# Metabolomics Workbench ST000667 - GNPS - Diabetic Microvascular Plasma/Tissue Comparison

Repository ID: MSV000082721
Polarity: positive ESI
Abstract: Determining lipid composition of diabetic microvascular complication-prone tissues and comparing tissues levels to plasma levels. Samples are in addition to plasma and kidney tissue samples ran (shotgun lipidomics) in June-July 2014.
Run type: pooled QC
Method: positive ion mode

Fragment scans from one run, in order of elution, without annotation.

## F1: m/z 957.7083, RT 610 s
ions = {355.065: 317, 373.106: 292, 799.663: 268, 875.699: 10000, 957.703: 4084}

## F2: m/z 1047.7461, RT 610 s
ions = {116.969: 331, 195.036: 8848, 373.212: 184, 853.707: 2107, 875.691: 242, 889.718: 235, 1030.909: 219, 1047.745: 10000}

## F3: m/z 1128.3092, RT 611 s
ions = {207.032: 198, 221.085: 1004, 281.051: 1146, 295.103: 616, 299.061: 316, 341.017: 703, 355.069: 2717, 369.121: 479, 415.035: 454, 429.087: 3086, 489.052: 178, 503.105: 1556, 577.122: 546, 651.140: 315, 1095.250: 201, 1111.280: 1364, 1124.672: 327, 1128.303: 10000}

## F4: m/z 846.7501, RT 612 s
ions = {237.222: 360, 245.227: 326, 263.237: 1008, 265.252: 392, 285.242: 249, 313.274: 316, 339.288: 306, 547.467: 8579, 549.482: 10000, 573.482: 8008, 575.497: 8789, 577.513: 359, 601.513: 8203, 603.529: 1115, 811.709: 755, 829.721: 3835, 844.029: 755, 846.745: 6948}

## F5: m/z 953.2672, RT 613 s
ions = {266.997: 681, 281.049: 1709, 282.049: 839, 341.017: 1364, 342.022: 798, 355.068: 6089, 356.068: 1737, 371.099: 5222, 372.101: 1592, 373.103: 726, 429.087: 2163, 430.087: 787, 445.116: 2551, 446.120: 972, 601.516: 1731, 647.495: 683, 648.499: 851, 953.268: 10000}

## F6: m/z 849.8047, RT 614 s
ions = {547.467: 766, 548.469: 3538, 549.477: 6221, 550.483: 9340, 551.491: 10000, 552.493: 7350, 553.507: 620, 573.486: 716, 574.486: 3737, 575.491: 8099, 576.498: 8740, 577.504: 6524, 578.508: 5458, 579.519: 510, 602.519: 2299, 603.520: 4899, 604.522: 5086, 832.730: 3345}

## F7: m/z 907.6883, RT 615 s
ions = {281.048: 546, 340.280: 801, 341.009: 535, 356.074: 1230, 429.372: 5391, 429.418: 450, 430.091: 826, 430.381: 3712, 445.366: 1681, 587.507: 877, 589.509: 527, 589.528: 791, 597.502: 531, 599.519: 532, 601.504: 533, 624.618: 543, 825.683: 10000, 890.687: 2702}

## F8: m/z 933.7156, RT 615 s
ions = {851.637: 237, 851.705: 10000, 933.703: 3516}

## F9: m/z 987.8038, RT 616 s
ions = {59.062: 566, 195.037: 333, 573.489: 177, 663.425: 254, 853.733: 248, 877.732: 195, 902.724: 757, 904.735: 395, 905.745: 2101, 919.662: 1785, 927.688: 5312, 928.692: 334, 929.743: 242, 943.730: 202, 951.725: 211, 970.730: 230, 970.870: 256, 987.804: 10000}

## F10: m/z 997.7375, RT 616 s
ions = {143.120: 860, 195.037: 5547, 575.498: 1725, 576.492: 895, 599.488: 806, 599.516: 710, 601.517: 998, 623.502: 865, 650.523: 862, 651.517: 984, 652.531: 2102, 839.702: 828, 877.706: 1386, 920.644: 1748, 920.670: 1051, 937.737: 3183, 955.729: 750, 980.670: 10000}

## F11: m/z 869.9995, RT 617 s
ions = {59.064: 1229, 195.035: 2977, 509.457: 2407, 523.449: 1220, 535.473: 7401, 537.469: 4943, 537.502: 4943, 549.500: 10000, 563.512: 3798}

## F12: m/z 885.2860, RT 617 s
ions = {264.269: 1805, 563.500: 4207, 575.499: 1288, 580.826: 2385, 581.833: 1268, 585.479: 1051, 586.586: 2292, 587.502: 1103, 589.512: 980, 597.482: 1446, 599.495: 1353, 611.499: 1017, 612.882: 1689, 625.514: 836, 866.821: 10000, 867.738: 1264, 877.716: 4428, 885.280: 4650}

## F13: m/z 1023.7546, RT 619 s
ions = {116.969: 320, 143.118: 250, 195.035: 9658, 357.072: 395, 599.505: 1113, 601.511: 1177, 602.530: 244, 865.722: 606, 873.758: 891, 877.712: 635, 877.739: 442, 903.727: 589, 963.745: 706, 963.771: 238, 1006.666: 577, 1006.699: 1722, 1023.745: 10000}

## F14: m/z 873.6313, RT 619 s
ions = {261.221: 573, 263.236: 445, 313.273: 456, 339.288: 363, 573.484: 2925, 574.487: 4688, 575.499: 7291, 576.502: 10000, 577.515: 3430, 578.518: 5350, 599.499: 5776, 600.503: 9661, 601.515: 1154, 602.518: 2177, 838.729: 932, 855.736: 436, 856.740: 5978, 870.950: 393}

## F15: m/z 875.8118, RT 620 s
ions = {59.064: 525, 573.482: 513, 574.486: 2258, 575.492: 5286, 576.501: 8306, 577.506: 10000, 578.512: 9888, 579.521: 4551, 580.525: 3315, 599.500: 844, 600.500: 4177, 601.507: 8105, 602.511: 8264, 603.523: 1370, 604.526: 1432, 840.737: 964, 858.747: 7633, 872.956: 479}

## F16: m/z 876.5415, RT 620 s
ions = {59.063: 787, 574.492: 1057, 575.495: 3551, 576.504: 6157, 577.510: 7693, 578.512: 10000, 579.522: 5505, 580.522: 2962, 581.536: 1152, 600.506: 2339, 601.511: 4577, 602.509: 6587, 603.515: 3302, 604.526: 1203, 605.537: 848, 858.755: 2593, 859.758: 4216, 873.967: 536}

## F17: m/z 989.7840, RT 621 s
ions = {59.063: 2966, 281.051: 321, 355.068: 1068, 356.066: 325, 371.097: 899, 429.087: 540, 503.106: 362, 827.695: 492, 904.740: 10000, 907.752: 447, 929.760: 357, 945.734: 710}

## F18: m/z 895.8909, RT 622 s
ions = {525.468: 1072, 575.501: 1603, 577.509: 1113, 578.508: 1367, 587.499: 5612, 587.523: 1111, 589.515: 10000, 591.529: 952, 598.584: 2173, 599.502: 4395, 600.614: 1147, 601.520: 7295, 613.493: 1242, 639.455: 2366, 827.712: 2665, 829.704: 1348, 830.653: 2216, 860.698: 1764}

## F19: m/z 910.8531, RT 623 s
ions = {262.254: 581, 563.500: 2536, 565.516: 1259, 577.517: 576, 589.516: 5604, 591.533: 1968, 611.499: 1386, 612.601: 742, 613.517: 1210, 623.501: 1720, 625.515: 883, 630.615: 1825, 637.514: 955, 827.706: 521, 828.706: 10000, 892.843: 4214, 893.751: 2545, 903.736: 711}

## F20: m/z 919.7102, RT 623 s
ions = {88.076: 96, 549.478: 61, 552.494: 119, 575.501: 155, 576.507: 178, 577.518: 94, 578.513: 51, 603.532: 420, 604.534: 1025, 606.556: 89, 613.875: 59, 614.888: 61, 637.637: 56, 663.423: 84, 853.722: 414, 901.867: 90, 902.774: 179, 919.708: 10000}

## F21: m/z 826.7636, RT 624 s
ions = {523.471: 220, 524.466: 393, 524.490: 172, 525.471: 1198, 526.479: 1389, 527.484: 654, 550.475: 302, 550.500: 235, 551.494: 1465, 552.494: 2300, 553.481: 186, 553.505: 1268, 554.506: 433, 555.509: 379, 579.522: 906, 580.523: 1295, 581.527: 785, 826.759: 10000}

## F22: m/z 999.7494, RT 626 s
ions = {116.968: 514, 143.119: 393, 195.037: 10000, 575.497: 525, 576.509: 821, 602.555: 537, 653.542: 385, 654.540: 490, 853.716: 720, 879.732: 365, 922.668: 1246, 939.733: 1456, 957.769: 508, 982.663: 668, 982.698: 1489, 982.743: 472, 982.810: 858, 999.751: 6572}

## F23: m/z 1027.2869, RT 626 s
ions = {116.971: 501, 195.035: 10000, 196.039: 1648, 281.048: 518, 283.055: 378, 341.020: 396, 355.071: 992, 356.073: 985, 371.099: 1971, 372.094: 686, 415.028: 374, 429.083: 1024, 430.086: 381, 431.099: 466, 445.120: 710, 446.126: 930, 504.102: 367, 1027.283: 4392}

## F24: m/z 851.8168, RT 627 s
ions = {314.276: 212, 549.483: 537, 550.488: 1976, 551.491: 4353, 552.500: 5214, 553.507: 4698, 554.509: 3254, 575.502: 1031, 576.504: 5187, 577.507: 10000, 578.511: 9036, 579.520: 2263, 580.526: 1793, 604.533: 411, 605.536: 785, 606.545: 733, 834.748: 447}

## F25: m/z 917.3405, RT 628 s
ions = {610.898: 289, 611.877: 1868, 612.881: 10000, 613.888: 7539, 614.893: 1132, 914.386: 250, 917.337: 8232}

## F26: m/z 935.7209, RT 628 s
ions = {601.549: 200, 611.847: 226, 611.877: 594, 611.908: 234, 612.881: 3169, 613.887: 2800, 614.894: 405, 853.719: 10000, 917.336: 455, 935.732: 3201}

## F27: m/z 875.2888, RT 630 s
ions = {263.237: 395, 265.252: 283, 313.273: 250, 339.289: 231, 573.483: 253, 575.499: 9448, 576.504: 811, 577.514: 8677, 578.521: 712, 601.515: 10000, 602.521: 898, 603.531: 1047, 839.743: 226, 857.755: 1252}

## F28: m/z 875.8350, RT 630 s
ions = {263.237: 693, 264.240: 290, 265.253: 400, 313.273: 385, 339.289: 341, 573.483: 294, 574.489: 497, 575.499: 7070, 576.502: 9033, 577.514: 6777, 578.517: 8501, 601.515: 7041, 602.518: 10000, 603.533: 961, 604.533: 1989, 840.746: 674, 858.758: 3850, 872.971: 719}

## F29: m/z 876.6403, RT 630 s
ions = {263.236: 321, 264.240: 246, 265.252: 272, 574.489: 205, 575.499: 3164, 576.503: 8752, 577.509: 10000, 578.519: 8199, 579.522: 6884, 601.516: 2793, 602.519: 9079, 603.522: 8987, 604.532: 853, 605.534: 881, 841.749: 267, 858.758: 288, 859.760: 2122, 873.967: 247}

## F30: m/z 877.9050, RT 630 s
ions = {263.237: 256, 264.240: 256, 265.251: 291, 575.499: 1219, 576.504: 4951, 577.509: 9052, 578.514: 10000, 579.522: 7559, 580.526: 5659, 601.513: 909, 602.519: 4596, 603.523: 8982, 604.527: 8054, 605.540: 746, 606.542: 637, 842.760: 343, 860.763: 2406, 874.974: 445}

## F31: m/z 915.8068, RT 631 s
ions = {59.064: 2576, 609.863: 267, 610.870: 2903, 611.877: 3840, 612.884: 2588, 613.888: 1023, 614.896: 117, 879.736: 229, 897.868: 166, 912.865: 146, 915.806: 10000}

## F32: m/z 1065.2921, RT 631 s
ions = {223.062: 305, 266.997: 379, 281.051: 602, 282.049: 315, 341.019: 667, 355.069: 2654, 356.070: 1080, 357.067: 644, 371.100: 2438, 372.102: 1131, 373.097: 826, 429.091: 1080, 430.090: 588, 431.078: 611, 445.115: 1011, 446.114: 805, 503.108: 397, 1065.294: 10000}

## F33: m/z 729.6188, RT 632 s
ions = {59.065: 10000, 184.071: 346, 729.608: 8109}

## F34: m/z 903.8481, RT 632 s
ions = {59.064: 976, 577.515: 427, 578.519: 667, 579.526: 762, 580.526: 574, 600.505: 1214, 601.513: 3108, 602.519: 6227, 603.526: 9490, 604.531: 10000, 605.541: 7029, 606.543: 5574, 607.553: 360, 628.534: 428, 629.542: 1049, 630.545: 1111, 868.768: 632, 886.782: 4548}

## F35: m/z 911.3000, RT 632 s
ions = {601.498: 141, 603.528: 107, 605.828: 175, 606.847: 1487, 607.853: 2054, 608.859: 2014, 609.864: 1516, 610.871: 1248, 611.879: 838, 612.869: 265, 612.890: 421, 613.887: 373, 613.909: 129, 623.496: 252, 628.548: 144, 905.753: 2012, 908.371: 91, 911.308: 10000}

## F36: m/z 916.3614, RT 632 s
ions = {59.064: 364, 610.867: 973, 611.876: 10000, 612.883: 8979, 613.888: 3616, 614.892: 350}

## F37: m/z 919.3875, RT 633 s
ions = {612.880: 449, 613.889: 5708, 614.893: 10000, 615.897: 606}

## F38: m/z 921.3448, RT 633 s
ions = {613.893: 3689, 614.890: 7097, 615.896: 10000, 616.897: 8782}

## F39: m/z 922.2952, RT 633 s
ions = {612.887: 60, 615.895: 112, 616.898: 158, 617.900: 79, 633.836: 51, 922.296: 10000}

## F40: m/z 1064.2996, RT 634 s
ions = {281.053: 742, 341.019: 829, 355.070: 2444, 356.076: 1183, 371.100: 2859, 372.101: 1053, 429.092: 1860, 430.083: 834, 445.112: 1355, 445.134: 493, 446.119: 553, 503.098: 420, 504.107: 686, 869.769: 644, 905.748: 2008, 906.755: 1559, 929.750: 475, 1064.298: 10000}

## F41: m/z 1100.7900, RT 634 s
ions = {223.064: 590, 267.000: 884, 281.051: 2326, 297.081: 825, 299.062: 529, 341.018: 2415, 355.069: 9408, 356.071: 1630, 371.101: 10000, 372.102: 1899, 415.038: 571, 429.088: 5267, 430.087: 1201, 445.119: 5862, 446.122: 1369, 503.107: 1547, 519.137: 935, 906.756: 3995}

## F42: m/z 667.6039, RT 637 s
ions = {135.116: 544, 147.117: 742, 149.120: 572, 163.152: 381, 195.037: 297, 216.173: 438, 237.087: 684, 248.246: 570, 259.237: 411, 260.243: 344, 368.334: 409, 369.201: 327, 369.350: 3018, 370.355: 8618, 371.186: 861, 371.356: 10000, 372.359: 4514, 667.609: 5425}

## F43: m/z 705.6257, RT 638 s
ions = {59.063: 2408, 123.114: 306, 135.119: 1042, 147.115: 837, 151.149: 509, 161.137: 526, 175.151: 548, 193.196: 384, 215.182: 1417, 217.193: 1017, 229.182: 836, 243.200: 646, 257.226: 443, 259.251: 1555, 273.258: 342, 369.352: 10000, 369.363: 4773}

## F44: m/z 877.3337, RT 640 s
ions = {265.252: 454, 575.500: 1223, 577.513: 10000, 578.519: 2000, 579.528: 962, 603.529: 8672, 604.536: 1418, 605.544: 273, 859.767: 487}

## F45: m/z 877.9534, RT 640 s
ions = {239.237: 248, 265.253: 615, 266.256: 311, 339.289: 262, 575.500: 1450, 576.503: 2573, 577.513: 8447, 578.516: 10000, 579.529: 1368, 580.093: 305, 580.532: 2098, 602.596: 241, 603.528: 6567, 604.532: 9155, 605.550: 293, 606.546: 637, 860.771: 1693, 874.980: 642}

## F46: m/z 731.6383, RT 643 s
ions = {59.063: 6182, 59.072: 1026, 133.095: 356, 184.072: 232, 184.087: 929, 367.304: 197, 369.344: 1578, 671.569: 1730, 672.568: 6836, 731.643: 10000}

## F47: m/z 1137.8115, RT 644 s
ions = {222.085: 360, 266.995: 260, 281.049: 1042, 341.011: 753, 355.068: 3113, 356.070: 1069, 371.100: 2742, 372.094: 267, 372.111: 347, 429.083: 2062, 445.103: 671, 445.124: 598, 445.144: 437, 447.107: 409, 503.116: 372, 1111.268: 276, 1120.945: 463, 1137.807: 10000}

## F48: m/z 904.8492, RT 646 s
ions = {575.498: 1133, 576.502: 216, 577.506: 311, 578.517: 323, 579.524: 337, 580.536: 213, 601.514: 1001, 602.517: 3649, 603.523: 6507, 604.533: 8543, 605.538: 10000, 606.547: 3347, 607.552: 4684, 630.550: 503, 631.557: 1324, 633.578: 209, 869.780: 257, 887.789: 1447}

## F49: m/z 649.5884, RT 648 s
ions = {81.071: 161, 135.116: 105, 161.135: 144, 189.166: 161, 205.191: 117, 219.211: 106, 243.210: 177, 257.229: 102, 273.255: 181, 287.280: 121, 347.293: 215, 361.312: 1403, 369.350: 2347, 373.306: 602, 387.323: 194, 427.351: 119, 429.374: 99, 649.586: 10000}

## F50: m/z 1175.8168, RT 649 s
ions = {281.050: 677, 341.019: 716, 342.027: 328, 355.068: 2039, 356.072: 688, 357.073: 323, 371.099: 1431, 372.103: 810, 429.083: 1324, 445.113: 1478, 446.114: 566, 503.085: 362, 519.145: 493, 591.527: 1539, 603.530: 635, 603.563: 341, 1159.049: 308, 1175.819: 10000}

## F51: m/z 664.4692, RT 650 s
ions = {175.151: 784, 273.262: 980, 369.353: 10000, 552.310: 929, 647.547: 503}

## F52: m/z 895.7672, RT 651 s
ions = {59.063: 409, 239.241: 80, 325.089: 56, 551.507: 133, 577.513: 983, 579.528: 1100, 605.544: 1031, 607.559: 111, 613.504: 64, 622.572: 75, 625.507: 60, 830.645: 61, 848.654: 79, 860.714: 98, 878.717: 59, 878.791: 71, 892.844: 60, 895.765: 10000}

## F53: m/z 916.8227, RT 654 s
ions = {264.270: 235, 575.500: 532, 577.517: 167, 593.551: 159, 601.512: 253, 603.531: 1656, 605.550: 188, 614.622: 296, 615.533: 502, 617.545: 2703, 619.558: 885, 632.629: 149, 634.638: 175, 643.560: 428, 645.575: 148, 898.889: 1934, 899.791: 139, 916.826: 10000}

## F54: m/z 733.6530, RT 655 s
ions = {58.892: 135, 59.063: 2725, 184.072: 240, 733.654: 10000}

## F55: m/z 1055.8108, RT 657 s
ions = {195.036: 4844, 355.065: 790, 355.080: 558, 371.096: 1087, 429.090: 1041, 445.125: 559, 533.322: 676, 757.605: 1223, 785.601: 4287, 867.800: 990, 871.767: 5571, 872.768: 665, 873.758: 1331, 873.792: 839, 951.705: 457, 1011.748: 490, 1037.977: 596, 1055.798: 10000}

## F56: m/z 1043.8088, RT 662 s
ions = {116.971: 361, 195.036: 8223, 948.602: 497, 948.643: 562, 961.816: 453, 962.632: 582, 978.640: 407, 1008.724: 761, 1008.751: 579, 1026.807: 267, 1026.884: 267, 1043.812: 10000}

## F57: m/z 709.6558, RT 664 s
ions = {59.063: 5796, 59.091: 122, 89.059: 119, 369.355: 532, 589.231: 230, 650.576: 323, 674.549: 246, 674.580: 164, 691.697: 249, 709.652: 10000}

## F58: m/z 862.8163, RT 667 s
ions = {561.522: 863, 563.537: 5522, 565.551: 5371, 575.497: 1085, 577.512: 1327, 589.551: 8921, 591.566: 1458, 603.532: 787, 605.536: 181, 617.589: 270, 645.618: 254, 780.534: 378, 845.795: 1760, 862.813: 10000}

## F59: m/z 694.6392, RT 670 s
ions = {369.350: 6958, 397.372: 236, 579.530: 10000, 694.649: 1753}

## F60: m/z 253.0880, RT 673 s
ions = {59.063: 3267, 88.937: 268, 114.952: 247, 116.969: 7822, 134.975: 511, 152.988: 327, 179.036: 353, 195.035: 10000, 253.088: 1398}
